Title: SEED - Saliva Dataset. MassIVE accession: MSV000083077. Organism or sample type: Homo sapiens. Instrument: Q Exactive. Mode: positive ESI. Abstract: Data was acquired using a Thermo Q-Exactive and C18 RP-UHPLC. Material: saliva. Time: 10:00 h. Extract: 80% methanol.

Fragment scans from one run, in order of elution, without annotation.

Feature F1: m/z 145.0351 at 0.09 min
<MZ>56.9652 84.9598 97.0076 102.9702 120.9808 121.9660 122.0192</MZ>
<intensity>42 1000 54 288 160 47 718</intensity>

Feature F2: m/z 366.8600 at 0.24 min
<MZ>112.8958 114.8932 122.9245 196.8776 198.8549 198.8757 212.8518 214.8500 234.8329 292.7925</MZ>
<intensity>603 877 119 161 54 68 507 1000 64 48</intensity>

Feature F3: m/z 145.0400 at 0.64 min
<MZ>56.9653 84.9598 97.0076 102.9702 120.9808 121.9662 122.0192</MZ>
<intensity>58 1000 65 300 149 66 898</intensity>

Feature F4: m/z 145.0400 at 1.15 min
<MZ>56.9653 84.9598 97.0077 102.9703 120.9809 121.9664 122.0193</MZ>
<intensity>43 1000 69 265 166 47 824</intensity>

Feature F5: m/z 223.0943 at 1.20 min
<MZ>113.9638 120.0806 132.9585 137.9641 155.9745 156.9830 176.9807 177.9563 200.9722 223.0944</MZ>
<intensity>208 116 222 109 1000 315 111 622 846 582</intensity>

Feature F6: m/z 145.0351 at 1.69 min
<MZ>56.9653 84.9598 97.0076 102.9702 120.9808 121.9659 122.0192</MZ>
<intensity>51 1000 71 307 169 33 816</intensity>

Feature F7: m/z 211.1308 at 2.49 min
<MZ>70.0655 80.9480 82.0265 84.9595 105.0337 116.0018 149.0598 161.9231 165.0541 211.1296</MZ>
<intensity>233 94 53 52 646 53 1000 48 104 217</intensity>

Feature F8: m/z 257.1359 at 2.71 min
<MZ>140.0682 161.8099 179.1050 192.9158 215.0371 217.0750 233.0487 235.0850 244.7608 257.1355</MZ>
<intensity>1000 91 77 74 132 319 96 114 62 639</intensity>

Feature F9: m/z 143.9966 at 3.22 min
<MZ>56.9652 70.0128 79.0180 84.9598 88.0231 102.9702 120.0235 120.9808 121.9660 122.0192</MZ>
<intensity>116 73 515 1000 382 283 79 168 72 464</intensity>

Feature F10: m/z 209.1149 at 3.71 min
<MZ>84.9598 102.9703 120.9808 125.9864 143.9969 149.0594 157.9925 167.9775 185.9883 209.1145</MZ>
<intensity>1000 220 63 67 341 52 44 73 50 115</intensity>

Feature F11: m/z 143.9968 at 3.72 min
<MZ>56.9653 70.0129 79.0181 84.9598 88.0232 102.9703 120.0237 120.9808 121.9662 122.0193</MZ>
<intensity>164 120 927 1000 789 283 90 142 86 467</intensity>

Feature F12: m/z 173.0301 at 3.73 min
<MZ>99.0033 122.0192 125.9611 130.9665 132.0036 133.0650 148.9770 149.0126 149.9406 150.0143</MZ>
<intensity>103 591 48 63 133 88 158 71 85 1000</intensity>

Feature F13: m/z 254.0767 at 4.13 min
<MZ>122.0196 133.0649 196.1892 197.8428 213.0493 225.0434 231.0611 236.0658 243.0544 254.0766</MZ>
<intensity>42 781 25 25 33 39 489 110 44 1000</intensity>

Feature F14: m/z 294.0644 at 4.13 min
<MZ>133.0649 148.8839 205.0338 225.0439 243.0539 248.0605 249.0232 253.0389 271.3259 272.0405</MZ>
<intensity>410 64 70 1000 592 87 125 107 68 126</intensity>

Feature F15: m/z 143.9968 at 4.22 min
<MZ>56.9653 70.0128 79.0181 84.9598 88.0232 102.9703 120.0236 120.9808 121.9661 122.0192</MZ>
<intensity>166 124 1000 750 771 202 54 104 89 378</intensity>

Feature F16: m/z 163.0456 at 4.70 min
<MZ>80.9452 84.9598 100.0242 102.9703 105.0335 116.9660 118.0349 139.9822 140.0298 163.0461</MZ>
<intensity>51 404 56 41 684 295 38 552 1000 505</intensity>

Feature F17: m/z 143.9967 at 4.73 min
<MZ>56.9652 70.0128 79.0180 84.9598 88.0232 97.0283 102.9702 120.9808 121.9662 122.0192</MZ>
<intensity>140 113 1000 399 796 51 128 65 86 228</intensity>

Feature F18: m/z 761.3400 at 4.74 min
<MZ>54.0223 84.0805 95.0490 99.0440 125.0594 141.0539 155.0702 173.0811 343.7785</MZ>
<intensity>43 46 117 313 55 201 1000 83 55</intensity>

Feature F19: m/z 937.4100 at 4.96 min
<MZ>86.0963 95.0491 99.0439 109.0282 125.0597 136.0756 141.0546 155.0701 159.0649 173.0806</MZ>
<intensity>137 189 255 66 61 53 259 1000 73 124</intensity>

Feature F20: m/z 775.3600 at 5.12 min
<MZ>81.0335 87.9620 95.0491 99.0441 109.0279 125.0597 141.0550 155.0702 173.0807 205.1074</MZ>
<intensity>56 40 201 169 45 64 140 1000 62 39</intensity>

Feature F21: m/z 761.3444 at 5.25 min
<MZ>81.0335 95.0491 99.0441 109.0287 125.0596 127.0754 141.0545 155.0704 159.0654 173.0810</MZ>
<intensity>42 107 148 36 89 42 87 1000 35 89</intensity>

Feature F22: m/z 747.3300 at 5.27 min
<MZ>85.0285 95.0493 99.0439 125.0596 127.0752 141.0549 155.0704 156.0743 159.0651 173.0820</MZ>
<intensity>45 130 159 98 45 172 1000 43 119 44</intensity>

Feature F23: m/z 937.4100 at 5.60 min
<MZ>75.0442 81.0335 95.0492 99.0440 109.0286 111.0440 125.0598 141.0548 155.0704 500.0400</MZ>
<intensity>47 48 216 283 83 46 61 173 1000 45</intensity>

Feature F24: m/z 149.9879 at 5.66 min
<MZ>67.9352 87.0041 96.0093 105.0334 113.9635 122.0192 126.9719 131.9744 140.0298 144.9825</MZ>
<intensity>344 1000 156 277 322 384 377 245 187 306</intensity>

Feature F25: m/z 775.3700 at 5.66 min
<MZ>95.0490 99.0438 125.0595 127.0758 141.0544 155.0703 173.0815 196.8553 504.3774 529.6467</MZ>
<intensity>178 195 61 38 131 1000 81 43 37 39</intensity>

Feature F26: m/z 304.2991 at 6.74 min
<MZ>80.0496 84.9598 90.9764 240.8696 254.7345 257.8768 258.8829 281.2249 304.2993</MZ>
<intensity>245 98 34 20 19 21 123 18 1000</intensity>

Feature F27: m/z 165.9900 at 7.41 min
<MZ>83.0604 84.9598 102.9702 115.9641 120.9807 124.0869 125.0821 142.9669 143.9967</MZ>
<intensity>42 1000 257 44 139 140 54 98 69</intensity>

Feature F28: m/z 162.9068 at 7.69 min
<MZ>71.9405 101.9991 105.0335 113.9637 116.9716 117.9799 121.9572 122.0713 123.0796 131.9750</MZ>
<intensity>53 44 1000 233 77 51 80 95 59 60</intensity>

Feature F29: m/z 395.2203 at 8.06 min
<MZ>116.9717 131.0002 158.9949 173.0104 174.9899 177.0058 189.0053 313.1657 331.1772 349.1887</MZ>
<intensity>342 247 326 427 729 472 559 316 1000 541</intensity>

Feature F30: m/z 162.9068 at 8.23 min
<MZ>105.0334 113.9639 116.9714 117.9796 122.0710 131.9736</MZ>
<intensity>1000 81 65 49 195 61</intensity>
